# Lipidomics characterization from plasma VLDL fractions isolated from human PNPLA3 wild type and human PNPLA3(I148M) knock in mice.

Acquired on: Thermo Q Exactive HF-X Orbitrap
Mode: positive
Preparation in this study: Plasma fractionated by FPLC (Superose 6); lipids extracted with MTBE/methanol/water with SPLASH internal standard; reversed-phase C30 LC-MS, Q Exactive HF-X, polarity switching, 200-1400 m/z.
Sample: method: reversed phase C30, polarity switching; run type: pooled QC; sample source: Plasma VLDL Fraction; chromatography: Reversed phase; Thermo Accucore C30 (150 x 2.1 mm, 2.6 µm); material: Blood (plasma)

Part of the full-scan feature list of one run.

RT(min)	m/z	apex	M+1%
0.04	573.900	3.8e5	-
0.04	554.869	3.5e5	-
0.04	379.013	3.0e5	-
0.04	317.935	2.1e5	-
0.97	255.106	2.3e5	-
0.99	296.045	4.4e5	-
1.00	313.996	4.2e5	-
1.00	272.969	2.2e5	-
1.01	226.951	6.1e5	-
1.01	210.079	4.4e5	-
1.01	371.276	4.1e5	21
1.01	283.175	4.0e5	-
1.01	443.334	3.6e5	23
1.01	399.308	3.2e5	-
1.01	349.183	2.4e5	-
1.01	268.094	2.3e5	-
1.01	415.302	2.2e5	-
1.01	289.125	2.1e5	-
1.01	457.349	2.0e5	-
1.01	432.280	2.0e5	-
1.01	218.045	1.9e5	-
1.01	487.360	1.9e5	-
1.01	385.292	1.9e5	-
1.01	269.089	6.8e5	-
1.01	300.201	6.2e5	15
1.01	355.281	4.4e5	-
1.01	245.099	4.3e5	-
1.01	344.227	3.8e5	20
1.01	388.254	3.1e5	-
1.01	341.266	2.6e5	-
1.01	429.318	2.1e5	-
1.03	204.011	1.9e5	-
1.05	425.287	2.1e5	-
1.05	201.073	5.9e5	-
1.06	225.095	5.3e5	-
1.06	319.066	2.9e5	-
1.06	328.254	1.8e5	-
1.07	201.109	6.7e5	-
1.07	245.135	4.2e5	-
1.07	275.146	4.0e5	-
1.07	240.180	3.9e5	-
1.07	257.099	3.3e5	-
1.07	259.115	2.8e5	-
1.07	255.106	2.7e5	-
1.07	209.101	2.4e5	-
1.07	200.089	2.2e5	-
1.07	210.133	1.8e5	-
1.08	209.201	6.6e5	-
1.08	229.104	4.3e5	-
1.08	227.175	2.1e5	-
1.08	296.170	2.0e5	-
1.08	289.162	1.8e5	-
1.08	259.151	3.0e5	-
1.08	281.136	2.0e5	-
1.08	241.104	2.0e5	-
1.08	287.146	2.0e5	-
1.08	224.149	1.8e5	-
1.09	260.201	2.6e5	-
1.09	202.144	2.0e5	-
1.11	251.125	2.7e5	-
1.11	271.115	2.4e5	-
1.11	329.157	2.2e5	-
1.11	284.148	2.1e5	-
1.11	238.165	2.0e5	-
1.11	267.119	1.9e5	-
1.12	285.130	5.0e5	-
1.12	265.141	3.2e5	-
1.12	210.170	3.1e5	-
1.12	326.253	2.7e5	-
1.12	301.162	2.3e5	-
1.12	366.139	2.3e5	-
1.12	325.162	2.2e5	-
1.12	222.146	2.0e5	-
1.12	216.159	1.9e5	-
1.12	331.208	6.6e5	11
1.12	255.120	2.8e5	-
1.12	268.211	2.5e5	-
1.12	283.151	2.4e5	-
1.12	250.165	2.1e5	-
1.14	309.227	3.7e5	-
1.14	295.159	3.5e5	-
1.14	280.175	2.6e5	-
1.14	234.082	2.3e5	-
1.14	225.148	2.3e5	-
1.14	252.188	2.3e5	-
1.14	313.162	2.0e5	-
1.14	258.170	2.0e5	-
1.14	389.250	1.8e5	-
1.15	254.136	6.7e5	-
1.15	340.136	3.1e5	-
1.15	575.230	2.4e5	-
1.15	311.146	2.0e5	-
1.15	293.195	4.3e5	-
1.15	336.201	1.8e5	-
1.16	203.091	6.1e5	-
1.16	226.180	5.9e5	-
1.16	310.222	5.2e5	-
1.16	216.196	5.1e5	-
1.16	230.175	3.9e5	-
1.16	232.154	3.5e5	-
1.16	266.172	3.3e5	-
1.16	243.156	3.2e5	-
1.16	384.295	2.9e5	-
1.16	309.167	2.6e5	-
1.16	287.182	2.4e5	-
1.16	212.164	1.9e5	-
1.17	269.136	5.5e5	-
1.17	247.154	5.4e5	-
1.17	301.115	3.8e5	-
1.17	318.191	3.3e5	-
1.17	267.157	2.7e5	-
1.17	442.337	2.6e5	-
1.17	329.193	2.1e5	-
1.17	282.227	2.1e5	-
1.17	373.219	2.0e5	-
1.18	208.162	3.2e5	-
1.18	321.166	2.3e5	-
1.18	286.237	1.8e5	-
1.19	236.162	2.3e5	-
1.19	256.154	1.9e5	-
1.19	281.173	1.8e5	-
1.20	259.094	2.9e5	-
1.20	266.196	2.4e5	-
1.20	309.130	1.9e5	-
1.20	368.264	1.8e5	-
1.21	252.217	5.5e5	-
1.21	214.180	4.3e5	-
1.21	296.243	2.2e5	-
1.21	292.211	1.8e5	-
1.22	244.190	6.8e5	-
1.22	264.180	5.4e5	-
1.22	315.083	5.3e5	-
1.22	365.191	4.7e5	-
1.22	285.167	2.4e5	-
1.22	265.201	2.3e5	-
1.22	225.189	2.2e5	-
1.22	257.172	2.2e5	-
1.22	251.164	2.2e5	-
1.22	293.108	1.9e5	-
1.22	227.164	1.8e5	-
1.23	250.177	6.8e5	-
1.23	279.217	2.6e5	-
1.23	238.201	2.1e5	-
1.23	258.206	2.0e5	-
1.23	308.206	1.9e5	-
1.23	239.128	6.9e5	-
1.23	280.212	3.2e5	-
1.23	284.185	2.5e5	-
1.23	500.379	2.3e5	-
1.23	269.173	2.1e5	-
1.23	272.222	1.9e5	-
1.24	304.175	2.1e5	-
1.25	235.190	2.4e5	-
1.27	229.199	2.4e5	-
1.27	357.956	2.0e5	-
1.27	223.169	1.8e5	-
1.31	421.317	2.0e5	-
1.32	230.190	5.5e5	-
1.32	295.153	3.0e5	-
1.32	340.211	2.9e5	-
1.33	376.259	2.7e5	30
1.34	277.143	4.1e5	19
1.34	393.286	4.4e5	-
1.34	338.253	3.7e5	17
1.34	277.201	1.8e5	-
1.37	294.227	4.2e5	-
1.38	255.156	4.5e5	-
1.38	361.184	2.1e5	-
1.39	271.188	5.4e5	11
1.39	266.232	4.6e5	-
1.42	209.153	3.2e5	-
1.43	353.078	1.9e5	-
1.47	288.289	6.5e5	22
1.47	298.237	2.0e5	-
1.50	214.253	3.1e5	19
1.51	272.258	5.2e5	19
1.51	263.200	2.0e5	-
1.51	250.159	2.1e5	-
1.61	304.299	3.6e5	26
1.61	258.221	2.9e5	-
1.61	271.169	2.5e5	-
1.62	403.389	3.2e5	30
1.64	289.237	3.1e5	19
1.64	268.190	2.9e5	-
1.69	264.174	3.2e5	-
1.75	429.405	2.9e5	-
1.76	367.142	2.2e5	-
1.79	431.217	5.0e5	23
1.79	381.109	3.2e5	-
1.83	232.112	4.5e5	18
1.83	310.179	1.9e5	-
1.84	312.229	6.8e5	20
1.84	211.109	2.3e5	-
1.84	311.209	2.1e5	-
1.84	326.268	2.0e5	-
1.85	309.242	2.3e5	-
1.87	355.235	2.4e5	-
1.87	291.231	4.9e5	21
1.88	354.300	2.4e5	-
1.95	455.420	2.5e5	39
1.96	378.321	4.5e5	22
2.00	342.167	2.0e5	-
2.01	205.086	1.9e5	-
2.02	209.081	1.8e5	-
2.07	353.936	3.2e5	-
2.09	532.384	2.0e5	36
2.12	488.358	1.8e5	31
2.17	387.394	4.8e5	-
2.22	258.279	4.5e5	22
2.25	332.331	2.7e5	27
2.29	459.442	2.1e5	-
2.30	426.218	2.0e5	-
2.30	269.208	1.9e5	-
2.31	448.290	2.8e5	-
2.37	526.293	4.7e5	30
2.39	387.394	5.2e5	-
2.47	678.479	1.9e5	-
2.48	424.363	7.1e5	26
2.50	634.452	2.9e5	36
2.51	381.340	2.3e5	-
2.52	502.292	2.6e5	36
2.52	445.436	1.9e5	37
2.54	590.426	3.1e5	38
2.56	413.410	4.5e5	30
2.56	341.266	3.4e5	-
2.56	482.324	2.8e5	31
2.57	546.400	3.3e5	32
2.58	364.342	3.1e5	25
2.60	502.373	2.9e5	35
2.67	458.347	2.8e5	-
2.69	414.321	2.2e5	-
2.70	338.305	1.8e5	31
2.72	315.229	3.1e5	-
2.73	293.247	4.6e5	24
2.77	330.336	3.6e5	23
2.77	215.220	1.8e5	-
2.79	228.232	3.6e5	-
2.88	546.355	4.1e5	-
2.90	498.346	2.2e5	-
2.93	400.342	1.8e5	-
2.95	485.112	4.0e5	-
2.95	341.109	2.0e5	-
2.96	481.157	3.9e5	-
2.96	482.154	2.3e5	-
2.96	286.310	2.0e5	24
2.97	463.130	5.7e5	40
2.97	223.063	3.4e5	-
2.98	371.101	5.5e5	31
2.98	297.082	4.4e5	-
2.98	356.352	3.0e5	29
2.98	445.120	2.3e5	-
2.98	486.113	1.9e5	-
2.98	508.188	1.8e5	47
3.03	688.520	3.8e5	45
3.05	619.444	1.9e5	45
3.06	644.494	5.7e5	36
3.09	461.458	2.2e5	-
3.14	426.357	3.1e5	30
3.16	311.255	2.0e5	-
3.17	415.425	4.5e5	26
3.19	285.298	4.9e5	-
3.20	312.325	1.9e5	-
3.27	487.351	1.9e5	-
3.32	454.292	2.5e5	29
3.32	425.366	1.9e5	-
3.33	360.362	4.5e5	35
3.33	532.408	2.3e5	-
3.35	469.313	2.7e5	28
3.36	268.299	2.7e5	24
3.36	551.381	4.7e5	-
3.36	363.310	2.1e5	-
3.40	532.315	3.4e5	44
3.48	297.240	2.3e5	-
3.56	425.287	3.4e5	-
3.58	420.332	3.2e5	38
3.59	684.444	4.4e5	35
3.59	415.425	3.8e5	28
3.65	654.332	5.7e5	43
3.65	637.305	2.2e5	-
3.69	444.262	4.8e5	31
3.70	242.035	5.1e5	-
3.70	261.066	3.2e5	-
3.70	256.086	2.0e5	-
3.85	482.361	3.0e5	-
3.93	573.900	2.3e5	-
3.93	511.358	2.2e5	-
3.96	510.355	7.1e5	-
4.04	508.376	2.4e5	30
4.10	358.367	3.7e5	-
4.24	312.362	3.4e5	21
4.30	537.149	2.1e5	-
4.30	369.383	1.8e5	-
4.31	373.097	4.5e5	23
4.31	576.105	1.9e5	-
4.32	560.132	5.9e5	-
4.33	582.208	5.5e5	56
4.34	561.129	3.7e5	37
4.34	355.069	3.1e5	31
4.34	581.186	2.1e5	41
4.35	223.063	4.7e5	-
4.35	415.127	4.1e5	34
4.35	575.105	3.9e5	-
4.44	314.341	1.8e5	-
4.50	430.389	2.0e5	-
4.53	760.577	2.0e5	-
4.54	573.900	1.8e5	-
4.58	716.551	3.6e5	41
4.60	673.529	2.1e5	-
4.65	672.525	5.3e5	-
4.68	573.900	2.0e5	-
4.71	650.439	4.4e5	42
4.87	541.450	3.3e5	22
4.91	546.353	4.2e5	39
4.95	497.424	2.7e5	28
4.96	261.066	3.2e5	-
4.96	223.988	1.8e5	-
4.97	388.393	2.2e5	43
5.01	325.271	3.9e5	19
5.04	550.386	4.0e5	32
5.13	408.368	5.8e5	-
5.14	482.324	2.9e5	-
5.38	382.440	2.4e5	-
5.59	209.153	2.8e5	-
5.61	409.312	1.8e5	-
5.62	573.900	6.0e5	-
5.62	474.390	3.0e5	-
5.63	226.180	6.7e5	12
5.63	431.384	6.9e5	28
5.63	430.364	2.7e5	28
5.64	686.541	2.0e5	40
5.70	642.515	2.6e5	-
5.81	598.489	3.3e5	37
5.89	554.462	3.9e5	35
6.02	510.436	4.8e5	32
6.06	538.387	4.2e5	28
6.06	355.069	2.6e5	-
6.06	446.120	1.8e5	-
6.06	373.098	2.1e5	-
6.07	415.127	3.2e5	40
6.08	445.120	4.0e5	-
6.09	656.229	6.2e5	57
6.09	655.206	5.0e5	-
6.09	223.064	3.2e5	-
6.10	339.287	3.4e5	-
6.11	651.122	4.0e5	47
6.11	466.410	4.7e5	32
6.11	658.227	2.5e5	-
6.21	244.191	5.4e5	14
6.21	422.384	4.0e5	24
6.22	229.199	2.6e5	-
6.22	573.900	1.9e5	-
6.50	302.305	1.9e5	-
6.52	223.070	4.4e5	-
6.53	406.329	3.7e5	-
6.53	474.390	3.0e5	-
6.53	225.065	1.8e5	-
6.55	350.266	2.3e5	-
6.57	384.347	2.9e5	-
6.62	368.425	1.9e5	-
6.72	678.470	2.8e5	-
6.73	659.513	3.3e5	-
6.76	703.540	2.4e5	-
6.77	776.572	1.9e5	-
6.77	538.144	1.9e5	-
6.80	732.546	2.9e5	-
6.80	790.589	2.6e5	-
6.82	429.240	2.0e5	-
6.82	803.543	1.8e5	69
6.83	454.292	4.6e5	32
6.83	479.348	2.4e5	48
6.86	746.562	3.7e5	-
6.87	354.336	2.2e5	-
6.91	527.435	4.1e5	-
6.91	271.226	1.9e5	-
6.92	615.487	3.6e5	27
6.94	416.373	2.0e5	-
6.95	371.315	5.9e5	23
6.95	388.342	3.2e5	-
6.95	336.325	2.0e5	-
6.95	702.537	5.6e5	-
6.95	521.118	5.3e5	49
6.95	540.142	4.3e5	37
7.00	571.461	4.0e5	22
7.03	552.402	5.4e5	27
7.09	740.577	1.8e5	-
7.10	395.356	2.4e5	-
7.11	759.672	1.8e5	-
7.17	665.596	3.1e5	-
7.18	739.573	4.2e5	-
7.18	760.664	3.1e5	42
7.18	684.612	2.0e5	-
7.22	573.900	2.9e5	-
7.22	437.361	1.8e5	-
7.30	721.585	6.9e5	-
7.31	683.608	3.6e5	-
7.31	748.684	2.9e5	-
7.32	716.630	1.8e5	-
7.33	726.610	1.8e5	-
7.34	705.638	4.6e5	-
7.34	722.588	3.4e5	-
